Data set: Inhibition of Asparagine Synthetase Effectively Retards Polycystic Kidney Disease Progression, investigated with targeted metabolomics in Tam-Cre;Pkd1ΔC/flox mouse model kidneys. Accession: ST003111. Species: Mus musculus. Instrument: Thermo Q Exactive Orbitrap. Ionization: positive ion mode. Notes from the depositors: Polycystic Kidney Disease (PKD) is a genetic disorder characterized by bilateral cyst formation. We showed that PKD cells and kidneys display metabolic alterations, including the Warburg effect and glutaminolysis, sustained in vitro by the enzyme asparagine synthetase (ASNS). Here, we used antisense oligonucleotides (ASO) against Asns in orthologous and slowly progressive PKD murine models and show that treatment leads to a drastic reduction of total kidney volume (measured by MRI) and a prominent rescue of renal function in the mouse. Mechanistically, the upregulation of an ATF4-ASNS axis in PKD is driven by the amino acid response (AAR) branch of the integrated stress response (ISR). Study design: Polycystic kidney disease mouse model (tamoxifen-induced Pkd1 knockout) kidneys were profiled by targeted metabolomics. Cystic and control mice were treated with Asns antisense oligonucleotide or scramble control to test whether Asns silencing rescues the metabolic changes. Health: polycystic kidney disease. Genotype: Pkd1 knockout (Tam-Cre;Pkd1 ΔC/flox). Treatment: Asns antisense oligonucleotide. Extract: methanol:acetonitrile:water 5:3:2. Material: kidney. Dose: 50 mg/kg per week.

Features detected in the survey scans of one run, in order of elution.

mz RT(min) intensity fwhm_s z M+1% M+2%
76.076 0.66 1.2e6 1 - - -
221.018 0.66 1.1e6 1 - - -
331.070 0.66 1.0e6 1 - - -
201.054 0.66 1.0e6 1 - - -
546.096 0.66 9.6e5 1 - - -
198.053 0.66 7.9e5 2 - - -
176.103 0.66 7.4e5 1 - - -
116.034 0.66 7.1e5 1 - - -
399.129 0.66 6.6e5 1 - - -
273.018 0.66 6.6e5 1 - - -
568.077 0.66 6.5e5 1 - - -
88.039 0.66 6.4e5 2 - - -
414.007 0.66 6.3e5 1 - - -
421.081 0.66 6.1e5 1 - - -
473.166 0.66 5.3e5 1 - - -
489.115 0.66 5.1e5 2 - - -
177.032 0.66 4.8e5 1 - - -
488.075 0.66 4.7e5 1 - - -
133.061 0.66 4.5e5 1 - - -
311.102 0.66 4.3e5 2 - - -
420.015 0.66 4.2e5 1 - - -
338.156 0.66 3.5e5 2 - - -
435.989 0.66 3.1e5 1 - - -
323.145 0.66 2.9e5 2 - - -
159.077 0.66 2.3e5 1 - - -
124.998 0.66 2.0e5 1 - - -
220.968 0.66 1.7e5 1 - - -
451.084 0.66 1.7e5 1 - - -
120.102 0.66 1.2e5 2 - - -
523.048 0.66 1.3e6 1 - - -
655.136 0.66 1.3e6 1 - - -
214.051 0.66 1.2e6 1 - - -
84.045 0.66 1.0e6 2 - - -
259.059 0.66 9.1e5 1 - - -
509.089 0.66 9.0e5 1 - - -
320.145 0.66 8.7e5 1 - - -
383.125 0.66 8.7e5 1 - - -
215.070 0.66 6.1e5 1 - - -
773.078 0.66 5.5e5 1 - - -
376.051 0.66 5.4e5 1 - - -
